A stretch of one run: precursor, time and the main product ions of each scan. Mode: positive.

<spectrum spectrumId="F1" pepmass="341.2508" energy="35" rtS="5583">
<mzs>323.2755 208.9165 305.2470 159.0225 173.0780 295.2583 228.2867 120.9586 325.1509 183.0822 299.0604 247.2166 107.0605 122.9538 211.1483 149.1153 169.0737 187.0664 324.3930 143.1083 157.0588 139.0914 283.1853 134.8831 266.9833 151.0643 181.1967 235.0753 130.9311 137.1266 241.0901 229.2508 299.9572 185.0691 239.0622 223.1535</mzs>
<intensities>100 8 8 6 5 5 5 5 5 5 4 3 3 3 3 3 3 3 3 2 2 2 2 2 2 2 2 2 2 2 2 2 2 1 1 1</intensities>
</spectrum>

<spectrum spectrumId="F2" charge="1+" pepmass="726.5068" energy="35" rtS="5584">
<mzs>597.5529 708.3577 709.2355 695.4597 694.5959 499.2479 305.9899 622.5953 353.1651 311.1911 647.4907 435.3146 691.5300 538.2973 633.3007 464.6893 440.3539 683.5414 573.6113 552.6046 472.2687 335.1886 608.7233 236.1028 690.0978 444.1349 438.6844 402.0519 473.9206 595.0217 520.6301 466.2076 467.1188 596.2922 375.8617 617.4669</mzs>
<intensities>100 80 25 23 13 12 11 11 10 10 10 10 9 9 9 8 8 8 8 7 7 7 7 6 6 6 6 6 6 6 6 6 5 5 5 5</intensities>
</spectrum>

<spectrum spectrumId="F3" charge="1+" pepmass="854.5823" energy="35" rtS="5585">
<mzs>837.3648 836.7014 291.1224 353.2457 309.0824 507.3155 711.0852 564.0698 423.3780 430.2092 498.0690 749.1960 573.5256 467.2346 335.2961 490.3294 591.1766 787.3510 350.8518 387.1666 333.1095 440.9888 475.1240 536.2026 307.0388 336.2424 395.1661 812.8690 437.2818 643.7499 299.2777 485.3391 247.2190 637.2155 397.2352 376.8132</mzs>
<intensities>100 29 26 13 8 7 6 6 5 5 4 4 4 4 3 3 3 3 3 3 3 3 3 3 3 2 2 2 2 2 2 2 2 2 2 2</intensities>
</spectrum>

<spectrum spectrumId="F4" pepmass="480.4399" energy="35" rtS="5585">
<mzs>462.1916 420.3668 421.7301 434.1043 396.9449 382.1079 408.9321 438.4425 406.3839 307.8124 265.2849 237.1097 255.9358 259.2297 377.2110 379.4550 321.2996 340.1279 421.0194 392.4149 343.1192 336.3616 393.3409 445.2650 277.3206 268.3286 191.1525 306.0397 423.4838 247.0211 165.1797 269.8380 220.8579 462.9403 305.2521 471.7353</mzs>
<intensities>100 74 73 52 38 37 34 34 33 33 30 26 24 24 22 20 20 18 17 17 17 17 16 16 15 14 14 13 13 13 12 11 11 11 10 10</intensities>
</spectrum>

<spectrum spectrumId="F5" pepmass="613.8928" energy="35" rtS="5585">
<mzs>483.4535 595.8145 253.1281 578.0607 596.5416 279.2229 409.2155 553.4586 595.0823 539.1694 197.1381 492.9880 354.3170 525.1867 369.2285 293.2390 550.5602 365.3386 481.1393 526.8108 455.3221 349.1282 425.3630 407.4188 385.3928 377.2847 583.2531 510.3400 203.1872 399.4556 309.9551 563.9258 221.1972 562.5430 353.2302 307.1264</mzs>
<intensities>100 99 91 91 78 73 62 56 55 52 50 48 46 46 45 40 39 38 37 35 35 34 34 34 33 33 31 30 29 28 28 28 28 25 25 25</intensities>
</spectrum>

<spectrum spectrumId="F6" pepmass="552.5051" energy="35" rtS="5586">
<mzs>534.3643 517.5585 492.3454 516.8665 465.3181 494.5090 255.3033 493.7308 506.2728 535.1910 490.4536 463.0225 499.2554 277.2761 496.2333 412.2485 434.8162 394.4244 515.7125 285.0440 478.3012 475.2689 447.6510 168.9524 337.4041 488.2376 351.2078 297.3378 202.9335 451.1868 270.1492 269.0675 303.2318 381.2531 448.4717 409.4149</mzs>
<intensities>100 29 28 27 21 20 19 19 16 16 15 15 15 14 14 13 13 12 12 11 11 11 10 10 9 8 8 8 8 8 7 7 7 7 7 7</intensities>
</spectrum>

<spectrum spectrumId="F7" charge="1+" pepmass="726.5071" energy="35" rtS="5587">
<mzs>597.5372 708.5037 707.8442 691.1252 709.4680 639.4774 637.2527 398.3564 451.3619 690.3560 556.9988 436.3198 420.3357 434.1925 438.2987 323.3673 647.0132 422.3143 483.2107 450.3351 534.1879 583.3455 588.8989 408.6595 624.2725 651.0407 392.0092 479.2818 634.9058 685.0654 695.4616 407.0443 432.3546 332.9831 606.2154 693.9482</mzs>
<intensities>100 42 37 25 21 19 11 11 10 9 9 9 9 7 7 7 7 7 7 6 6 6 6 6 5 5 5 5 5 5 5 5 5 5 5 5</intensities>
</spectrum>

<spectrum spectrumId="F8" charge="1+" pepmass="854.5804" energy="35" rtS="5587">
<mzs>837.2267 353.1069 573.0171 309.1395 661.2545 836.0408 291.2920 335.2638 397.0504 624.3596 810.2464 727.2350 801.3280 399.2012 539.2144 793.1062 340.2213 664.1740 610.5401 749.0827 564.5289 529.2542 305.2381 317.1636 441.0613 555.3032 826.1787 269.0749 311.2222 807.5821 705.1998 513.3036 328.1154 491.4317 364.9216 640.4450</mzs>
<intensities>100 11 10 9 9 8 8 7 7 5 4 4 4 4 4 4 3 3 3 3 3 3 3 3 3 3 2 2 2 2 2 2 2 2 2 2</intensities>
</spectrum>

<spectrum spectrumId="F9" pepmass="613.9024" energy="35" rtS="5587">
<mzs>595.3856 553.4031 567.2169 596.3469 483.2303 421.3652 277.2111 555.1185 525.4008 415.2288 539.3785 309.1721 467.2659 536.2362 577.6622 507.3204 279.1999 469.3214 381.2317 431.3887 486.3898 369.4009 481.1968 407.1218 408.2708 439.2737 255.0685 392.9526 339.1699 366.3872 287.6880 425.1517 367.3468 526.0035 222.8884 347.1075</mzs>
<intensities>100 36 34 33 30 20 19 18 17 16 15 14 14 13 13 13 13 12 12 12 12 12 12 11 11 11 11 11 10 10 10 10 10 9 9 9</intensities>
</spectrum>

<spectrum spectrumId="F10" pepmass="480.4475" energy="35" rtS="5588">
<mzs>462.2528 463.2332 408.4998 421.4514 420.3990 309.1511 445.4821 470.9200 265.1948 366.4076 418.2877 273.2620 423.3063 240.9810 424.2398 392.0911 419.4129 434.4995 223.1195 237.2462 360.3465 286.9493 367.2676 422.4430 311.1406 283.2155 236.1686 321.2568 206.9967 435.4924 416.8442 162.1729 354.3036 388.2764 471.7325 194.1232</mzs>
<intensities>100 52 49 48 39 35 32 32 31 29 29 27 27 26 25 23 23 21 20 19 19 17 17 17 17 15 15 14 14 14 14 13 13 12 12 12</intensities>
</spectrum>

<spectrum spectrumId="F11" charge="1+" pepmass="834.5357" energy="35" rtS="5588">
<mzs>573.3892 313.3106 817.5988 591.0872 539.0468 561.4255 335.4033 799.3565 816.9246 774.4941 591.7224 599.6733 554.5319 615.6962 657.8526 569.6057 752.3946 560.7954 507.4818 763.5603 543.3597 775.8651 664.4224 451.3569 672.5584 781.0860 745.5334 606.8660 781.7308 567.3391 490.2939 798.6747 535.4482 814.3476 681.6414 690.5043</mzs>
<intensities>100 90 69 62 55 54 51 47 38 29 28 21 15 14 14 13 13 12 12 11 10 10 10 9 9 9 9 9 8 8 8 8 7 7 7 7</intensities>
</spectrum>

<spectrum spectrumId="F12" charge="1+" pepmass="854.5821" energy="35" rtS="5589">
<mzs>837.3868 291.1895 836.6921 815.9882 704.3697 809.7975 661.3535 353.1219 566.5677 519.2038 749.0240 379.0469 335.2101 564.3854 742.4110 265.0339 423.2241 680.9188 361.3950 757.0512 438.9409 581.5136 526.5638 800.5330 279.3448 731.1700 446.1257 617.2783 665.6557 355.2761 410.8099 573.3214 682.5983 711.1046 358.8911 441.2264</mzs>
<intensities>100 12 9 5 4 3 3 3 3 3 3 3 3 2 2 2 2 2 2 2 2 2 2 2 2 2 2 2 2 2 2 1 1 1 1 1</intensities>
</spectrum>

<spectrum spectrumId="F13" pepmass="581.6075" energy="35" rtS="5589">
<mzs>563.2833 521.3475 564.3038 493.2326 379.2419 507.4344 545.4103 265.1318 407.2543 465.4050 409.4001 479.3621 351.3091 449.1605 523.2863 549.6711 333.3824 365.3763 293.2356 311.1302 367.3484 461.3855 463.3578 517.7459 393.3078 453.1577 347.7603 251.1496 283.1928 546.2867 519.5310 425.1611 319.1810 481.3392 477.2814 423.3587</mzs>
<intensities>100 84 38 30 28 28 27 23 19 19 18 16 15 15 14 14 14 14 13 13 13 12 12 12 12 12 11 11 10 10 10 10 10 10 9 8</intensities>
</spectrum>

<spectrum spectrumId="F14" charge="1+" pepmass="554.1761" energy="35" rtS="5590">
<mzs>493.2876 535.5286 536.4922 494.5642 507.3887 307.2897 371.0154 517.4244 518.6197 365.1097 534.7745 251.0986 279.1985 465.1237 297.3419 281.1008 273.1737 309.1926 479.3465 508.3311 167.1701 505.3116 537.2838 291.2055 352.9280 409.3774 383.3277 415.4254 404.9556 289.0501 348.3217 436.4943 379.3369 519.3936 347.3364 378.6987</mzs>
<intensities>100 78 44 36 35 33 32 29 28 28 28 27 27 22 22 20 19 19 19 18 18 17 17 16 16 14 14 13 12 11 11 11 10 10 10 10</intensities>
</spectrum>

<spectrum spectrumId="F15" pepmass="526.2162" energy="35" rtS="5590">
<mzs>507.5446 509.1987 508.4380 420.3015 463.5524 451.2670 347.1991 466.3264 434.6796 309.3077 356.7698 477.4669 365.3644 337.2050 395.1803 452.3207 245.0930 380.7454 350.2758 418.6967 437.1281 394.4091 366.3956 297.1667 177.0739 399.1903 497.1852 473.2203 438.3661 441.2882 327.3536 235.2799 480.0676 268.7743 338.2338 253.2596</mzs>
<intensities>100 99 51 38 36 33 32 32 27 24 21 20 20 19 17 16 16 16 16 14 14 13 13 13 13 12 12 12 11 11 10 10 10 9 9 9</intensities>
</spectrum>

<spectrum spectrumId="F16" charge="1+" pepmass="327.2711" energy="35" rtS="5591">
<mzs>311.1951 252.8836 255.1628 197.1595 250.8617 293.2503 137.0320 249.2554 183.1017 229.2250 283.0973 213.0670 215.0875 123.0562 312.2305 165.1861 185.1455 269.0758 96.9521 133.0897 181.2279 175.1680 131.0277 159.1491 125.0455 145.1064 226.9192 234.9425 114.9145 170.9901 113.0252 291.1220 281.3123 287.1807 111.0515 209.1762</mzs>
<intensities>100 19 15 8 8 7 6 6 5 4 4 3 3 3 3 3 2 2 2 2 2 2 2 2 2 2 2 2 1 1 1 1 1 1 1 1</intensities>
</spectrum>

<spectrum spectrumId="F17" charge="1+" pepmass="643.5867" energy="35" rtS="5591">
<mzs>626.4492 627.2351 459.3019 609.1790 351.7253 267.0933 489.4390 458.2675 286.2700 355.0256 543.3486 616.0023 525.1335 483.2094 388.9845 342.3978 551.5522 317.3823 237.1131 488.3541 594.2381 590.8058 576.4451 603.3607 415.7957 394.2983 600.4563 511.3080 414.3871 559.0471 381.0219 404.8502 585.1736 475.0614 570.2822 608.4705</mzs>
<intensities>100 67 40 30 26 24 22 18 17 16 16 15 14 13 13 13 13 13 12 12 12 12 12 12 12 12 11 11 11 11 11 10 10 10 10 10</intensities>
</spectrum>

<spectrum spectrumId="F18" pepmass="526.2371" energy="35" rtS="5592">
<mzs>509.2332 507.4665 508.4508 476.9035 209.0717 310.3024 452.5152 318.7266 454.3309 420.2769 516.3791 465.7897 349.9526 463.3694 480.3461 339.0173 296.3200 222.2617 494.2302 198.8097 438.3124 338.2133 428.4860 378.2455 293.3352 354.0612 421.4424 209.9975 368.3906 446.4914 294.2485 279.1149 175.1017 411.3426 457.1563 250.9393</mzs>
<intensities>100 79 76 60 38 37 34 30 30 29 27 26 25 24 24 24 20 19 19 18 18 18 18 17 17 17 16 16 16 16 16 15 15 14 14 14</intensities>
</spectrum>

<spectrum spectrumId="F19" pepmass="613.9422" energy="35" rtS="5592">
<mzs>595.2573 483.1921 596.4229 539.1873 311.0720 339.1887 367.3273 400.7574 525.5482 439.4384 409.3431 399.3618 425.3217 553.1564 441.3024 379.4320 572.1140 369.2552 564.2924 347.3426 381.3636 555.0045 526.5901 337.0333 585.3643 435.2344 313.2766 509.2526 393.3570 407.3970 583.7291 555.6691 252.9409 360.2252 577.2967 335.1234</mzs>
<intensities>100 64 50 41 39 36 31 30 29 28 28 25 24 22 22 21 21 20 19 19 18 18 18 16 16 16 15 15 15 14 14 14 14 14 13 11</intensities>
</spectrum>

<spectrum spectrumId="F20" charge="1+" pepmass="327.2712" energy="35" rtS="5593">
<mzs>311.2083 252.8839 255.0552 251.0147 283.2206 183.0836 293.0306 238.8844 312.1772 297.2144 229.0221 157.0965 271.0276 249.0912 215.2200 138.0919 301.3488 159.0396 123.0124 171.0721 211.1959 137.1288 184.9700 197.1384 227.0788 130.9334 170.1404 300.6931 128.9700 186.9744 309.2222 308.2830 177.1013 139.0655 164.9630 143.0678</mzs>
<intensities>100 20 17 7 7 6 6 5 5 4 4 4 3 3 3 2 2 2 2 2 2 2 2 2 2 2 2 2 2 2 2 2 1 1 1 1</intensities>
</spectrum>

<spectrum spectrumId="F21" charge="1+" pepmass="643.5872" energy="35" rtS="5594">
<mzs>608.6996 627.2963 459.0755 626.2463 443.3290 278.1621 591.0500 527.9933 570.5306 598.3046 309.2974 535.3637 537.3169 583.9905 195.1528 383.2992 497.0856 368.4048 474.3144 488.3109 501.5703 589.9713 483.1768 447.1289 413.3392 609.4528 539.2125 290.0653 510.5861 495.4778 279.2050 349.2208 261.2986 530.7338 247.1293 564.4958</mzs>
<intensities>100 100 53 46 35 33 29 27 27 23 23 21 18 18 17 17 16 16 16 16 16 16 15 15 14 14 13 13 12 12 12 12 11 11 11 10</intensities>
</spectrum>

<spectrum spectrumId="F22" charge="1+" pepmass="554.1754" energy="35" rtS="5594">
<mzs>535.5589 517.3816 493.4305 536.5319 279.3336 321.3902 263.2003 479.0548 465.3239 421.2098 363.3886 519.1627 496.3755 365.0979 436.9687 307.1496 367.2303 393.1756 179.1672 492.7914 453.3627 277.1245 423.0894 537.3928 295.2685 309.2849 489.3574 513.1096 395.1219 235.2987 505.3193 308.1830 383.1503 181.1993 377.2452 339.3374</mzs>
<intensities>100 34 25 25 21 20 19 19 16 16 16 15 15 15 15 12 11 11 11 11 11 11 10 10 9 9 9 9 9 8 8 8 8 8 7 7</intensities>
</spectrum>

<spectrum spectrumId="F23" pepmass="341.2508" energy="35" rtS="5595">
<mzs>323.2047 305.3239 208.8952 173.0937 247.1006 169.1142 183.1126 142.9099 149.0328 159.0851 229.0258 122.9981 267.1457 135.0503 120.9679 253.1363 283.2628 223.2351 210.9673 155.0850 281.1238 295.3616 163.1665 109.0837 241.1513 140.9754 157.0441 191.1432 181.1070 106.8925 279.3402 145.0186 130.9727 193.1970 265.0082 299.1367</mzs>
<intensities>100 11 11 10 6 5 5 5 4 3 3 3 3 3 3 3 3 3 3 3 3 3 2 2 2 2 2 2 2 2 2 2 2 1 1 1</intensities>
</spectrum>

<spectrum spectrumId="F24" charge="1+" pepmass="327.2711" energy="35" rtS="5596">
<mzs>311.1532 253.0291 254.9874 251.0449 297.3112 312.0721 182.9969 309.0475 283.1844 196.9036 186.9820 175.0847 293.3458 201.0004 171.2105 199.1363 157.0883 301.1955 159.1112 144.9446 123.1654 131.0250 217.2432 164.9472 298.1980 192.9455 111.0862 229.1294 110.1453 143.0170 215.2102 176.8777 130.0102 185.1843 191.0646 189.0881</mzs>
<intensities>100 16 15 9 8 7 6 5 5 5 5 4 4 3 3 3 3 3 2 2 2 2 2 2 2 2 2 2 1 1 1 1 1 1 1 1</intensities>
</spectrum>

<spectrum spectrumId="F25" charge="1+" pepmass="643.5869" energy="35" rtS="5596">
<mzs>609.2186 626.5269 627.1758 221.1766 601.7494 587.6127 555.9688 586.0186 492.7962 297.2331 481.3359 459.3347 514.1121 612.5897 327.2568 544.4842 581.3336 577.3139 493.4940 324.3506 494.9554 321.3364 608.4792 295.1531 396.7430 432.4773 338.0718 337.3597 206.8288 375.1888 455.3088 628.7647 343.1935 360.0283 345.0943 537.2714</mzs>
<intensities>100 98 43 34 31 27 26 23 23 22 22 21 21 19 15 14 14 14 13 12 10 10 10 9 9 9 9 9 9 8 8 8 8 8 8 8</intensities>
</spectrum>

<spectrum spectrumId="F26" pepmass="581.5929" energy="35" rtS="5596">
<mzs>563.3996 521.2296 507.4150 337.2400 493.4177 564.4380 535.3267 523.4579 381.3773 393.2262 279.3495 481.2834 451.0200 379.2071 411.2848 410.0161 449.3182 419.2825 389.2803 435.3394 433.3675 236.9434 361.2639 253.0781 550.9380 349.1397 395.1352 207.2203 210.9401 351.3087 251.0233 519.2328 223.1182 447.2154 463.1694 390.6811</mzs>
<intensities>100 61 53 53 44 36 35 33 27 25 24 23 22 21 21 19 18 18 18 17 16 15 15 15 14 14 14 13 13 12 11 11 11 11 11 11</intensities>
</spectrum>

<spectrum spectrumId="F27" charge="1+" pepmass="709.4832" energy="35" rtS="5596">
<mzs>597.6249 665.6055 691.3818 609.2518 663.3959 644.0029 673.7548 477.5372 531.4423 649.2795 517.5080 491.4016 389.1982 664.4481 497.3371 494.9849 561.5850 579.5698 543.3149 607.7157 521.3880 565.0804 239.1328 361.3511 624.3255 471.4006 692.0690 282.2045 339.2501 573.5878 668.9951 549.6262 437.4330 417.2136 647.7177 411.1365</mzs>
<intensities>100 9 7 7 6 6 5 5 4 4 4 4 4 3 3 3 3 3 3 3 3 3 3 2 2 2 2 2 2 2 2 2 2 2 2 2</intensities>
</spectrum>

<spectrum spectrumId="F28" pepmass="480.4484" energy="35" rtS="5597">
<mzs>462.4083 408.8859 400.3932 434.3029 393.4521 360.7770 399.3579 418.4391 444.3107 422.7168 273.8452 238.1234 420.1315 439.3153 268.1335 352.4051 366.7401 417.3416 451.0841 277.0398 445.2661 179.1487 421.0406 317.2011 363.3691 264.1785 350.0522 390.1848 449.4763 331.9988 231.9987 330.1943 254.8092 464.4508 351.1870 296.9129</mzs>
<intensities>100 65 41 39 32 25 25 23 23 23 23 23 19 18 16 15 15 14 14 14 13 13 13 13 13 12 12 12 11 11 10 9 9 8 8 7</intensities>
</spectrum>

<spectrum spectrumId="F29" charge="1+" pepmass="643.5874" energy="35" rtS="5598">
<mzs>625.1656 585.2047 583.2888 513.1688 625.7815 605.3791 607.4810 555.3076 511.3460 485.1863 568.8652 439.2796 371.2072 406.2237 427.3394 341.0104 611.6332 355.1884 435.0385 565.2291 398.7516 585.8193 237.1336 467.2513 531.5224 624.3210 529.1796 375.2225 411.2841 219.2386 441.3226 600.5895 453.4542 524.3763 569.6299 393.3300</mzs>
<intensities>100 79 56 54 53 46 46 44 41 40 38 33 32 30 29 29 28 28 27 26 24 24 23 23 23 22 22 22 22 21 21 20 20 20 20 18</intensities>
</spectrum>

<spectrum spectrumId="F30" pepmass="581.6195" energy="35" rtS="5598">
<mzs>563.2962 521.3990 451.2319 523.4620 321.2557 493.4430 537.0919 439.2260 565.0096 481.2171 545.7165 522.4058 339.3558 353.1913 519.4427 335.0849 309.3545 419.3964 377.3695 564.2587 491.4752 505.5114 371.3704 319.1632 409.3531 351.3390 336.0175 379.2544 545.1105 263.2058 364.2957 285.3530 465.3401 477.3074 492.1342 396.3870</mzs>
<intensities>100 37 34 29 20 18 17 16 15 15 13 13 13 13 12 12 11 11 11 10 10 10 10 10 9 9 9 9 8 8 8 8 7 7 7 7</intensities>
</spectrum>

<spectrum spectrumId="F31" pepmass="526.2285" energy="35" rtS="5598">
<mzs>509.1837 507.3760 508.4140 466.1902 489.2576 225.1214 490.4586 408.2999 435.2816 280.3129 405.7078 322.3181 255.0015 350.7825 379.1954 287.3151 436.4070 368.2888 477.4511 517.0359 410.1945 420.3853 251.1613 209.1278 447.3113 403.3392 483.1378 308.2607 349.0173 430.3248 268.1511 467.8651 298.2883 252.3014 422.6662 353.2590</mzs>
<intensities>100 87 84 50 40 34 29 26 25 24 24 23 22 20 20 20 19 18 17 17 16 16 15 15 13 13 12 12 12 11 11 11 11 10 10 10</intensities>
</spectrum>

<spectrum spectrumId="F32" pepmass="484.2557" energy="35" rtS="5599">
<mzs>395.2910 466.7196 225.0921 421.1036 340.1945 426.3080 449.4960 354.1502 336.3416 411.9310 467.5506 442.9376 365.1977 235.2995 448.1636 267.2119 257.0870 423.4484 325.4039 286.1957 417.1667 462.1469 367.3032 366.2324 435.6938 379.8484 159.0069 438.2843 393.4014 305.1860 410.3632 454.1075 287.3481 196.9093 338.3328 418.4048</mzs>
<intensities>100 57 20 9 6 5 5 4 4 4 4 3 3 3 3 3 2 2 2 2 2 2 2 2 2 2 2 2 2 2 2 2 1 1 1 1</intensities>
</spectrum>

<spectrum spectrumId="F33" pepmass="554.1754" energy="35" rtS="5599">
<mzs>535.5580 536.3626 493.4268 537.5582 421.2811 495.2570 479.2934 408.9948 351.0938 379.4473 475.8399 390.7548 434.7061 317.2869 263.1926 534.9418 517.4831 544.4078 393.3129 518.1529 193.0858 491.3476 492.4352 368.2905 325.0944 447.2817 442.4023 337.1584 451.3859 419.4901 402.2536 465.2850 307.0419 423.1816 267.1882 295.1839</mzs>
<intensities>100 48 39 37 33 31 30 27 24 21 19 17 16 16 15 15 14 14 14 14 14 14 13 13 13 12 11 11 11 11 11 11 10 10 10 10</intensities>
</spectrum>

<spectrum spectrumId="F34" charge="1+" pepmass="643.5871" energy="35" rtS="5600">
<mzs>625.1901 626.3494 381.2966 469.8430 583.2047 471.2566 529.3707 463.4573 607.8008 400.3972 411.2038 355.1193 555.5557 357.1209 306.9648 441.3416 397.2039 549.4178 527.3285 513.2454 586.3423 277.0917 453.3146 399.2285 253.0189 209.0657 597.9366 585.3267 392.4470 543.7640 421.3552 501.2162 345.3488 611.3870 597.0233 335.2758</mzs>
<intensities>100 58 40 34 33 29 28 27 27 27 26 25 24 23 23 23 22 22 20 20 20 19 19 18 18 18 15 15 15 14 14 14 13 13 13 12</intensities>
</spectrum>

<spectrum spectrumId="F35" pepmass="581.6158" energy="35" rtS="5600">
<mzs>563.1918 523.3641 335.2819 521.4068 564.1348 433.3497 549.3658 325.3832 481.1014 467.2360 451.3234 507.3795 425.4764 493.4653 546.1313 291.1617 419.2983 393.1202 307.2856 298.8909 345.3317 536.4554 465.0645 405.3907 435.3254 572.0577 423.2991 391.2228 265.1008 337.3817 495.3774 494.4856 503.6744 309.1534 395.3115 538.1526</mzs>
<intensities>100 39 35 31 28 27 23 22 22 21 20 19 17 14 14 13 13 13 12 11 11 10 10 10 10 10 10 10 9 9 9 8 8 8 8 8</intensities>
</spectrum>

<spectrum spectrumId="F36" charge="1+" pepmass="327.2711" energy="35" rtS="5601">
<mzs>310.1071 250.2590 228.1366 292.1856 297.1411 311.0020 129.9666 214.1133 143.9646 143.0178 300.1539 226.9415 96.9733 128.9560 122.9017 155.0493 200.0701 157.0796 282.1359 213.1836 293.1799 156.0452 214.9923 109.0315 110.9435 249.1524 246.0377 197.1240 232.1245 141.0862 212.0791 169.1260 236.8361 170.0414 254.1680 142.0660</mzs>
<intensities>100 6 5 5 4 4 4 3 3 3 3 3 3 2 2 2 2 2 2 2 2 2 2 2 2 1 1 1 1 1 1 1 1 1 1 1</intensities>
</spectrum>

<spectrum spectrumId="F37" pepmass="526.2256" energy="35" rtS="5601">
<mzs>509.4805 337.2483 465.7928 396.2332 508.4197 354.3728 481.7364 327.3357 367.2999 467.8515 422.8906 464.4341 495.3590 197.0673 338.1490 348.1343 353.1039 463.1597 335.1116 389.7322 235.1268 490.0388 323.1857 385.2910 491.1486 324.2228 477.2299 345.1919 333.0802 459.1694 197.9423 454.2872 317.1202 321.8204 296.0988 222.1677</mzs>
<intensities>100 62 54 41 36 35 31 28 27 27 26 24 23 22 21 21 20 20 18 17 17 16 16 16 15 15 15 14 14 14 14 14 14 13 13 13</intensities>
</spectrum>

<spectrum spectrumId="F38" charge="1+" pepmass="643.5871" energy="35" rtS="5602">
<mzs>625.5314 607.5063 367.0914 626.4415 455.3347 337.2436 584.9519 511.4991 383.0415 397.3167 435.4988 513.4274 593.8130 555.7455 352.0792 553.1292 339.0772 335.0655 393.4258 443.4295 345.3946 269.2631 330.1239 569.0809 537.4537 237.0132 495.3160 325.3045 585.5981 308.7599 590.8290 318.0708 449.3877 483.1906 268.1838 409.3843</mzs>
<intensities>100 82 71 68 41 40 36 32 31 30 26 26 23 20 19 19 17 16 16 16 16 15 15 15 15 14 13 13 13 13 13 12 12 12 11 11</intensities>
</spectrum>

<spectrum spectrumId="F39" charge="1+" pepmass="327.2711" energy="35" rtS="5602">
<mzs>310.2007 250.1294 282.3240 292.1361 228.1225 296.8260 213.2527 227.2428 311.2346 214.1252 128.8283 254.1608 155.0081 169.9636 300.2791 97.0966 141.9630 233.1091 108.9442 212.2034 268.2365 141.1318 111.0898 142.9646 129.9816 183.0610 195.1613 200.1605 171.1174 131.0461 169.0369 94.9654 230.0707 151.9921 198.1235</mzs>
<intensities>100 7 7 7 5 5 4 3 3 3 3 3 2 2 2 2 2 2 2 2 2 2 1 1 1 1 1 1 1 1 1 1 1 1 1</intensities>
</spectrum>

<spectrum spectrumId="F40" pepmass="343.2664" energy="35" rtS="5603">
<mzs>325.2638 109.0301 301.1277 123.0163 255.1756 311.3267 182.9790 249.2556 297.1571 211.1690 137.1140 213.0495 175.1100 283.2018 326.2162 273.1870 301.8930 169.1170 221.0775 237.0184 269.1968 209.9528 299.2158 181.0659 127.0783 134.9705 177.1691 193.0915 125.0031 167.1495 198.9491</mzs>
<intensities>100 9 9 6 5 4 3 3 3 3 2 2 2 2 2 2 2 2 2 2 2 1 1 1 1 1 1 1 1 1 1</intensities>
</spectrum>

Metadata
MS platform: LTQ-FT (Thermo Fisher Scientific)
Sample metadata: a blank or control run
Study: LC-MS analysis of parsley
Repository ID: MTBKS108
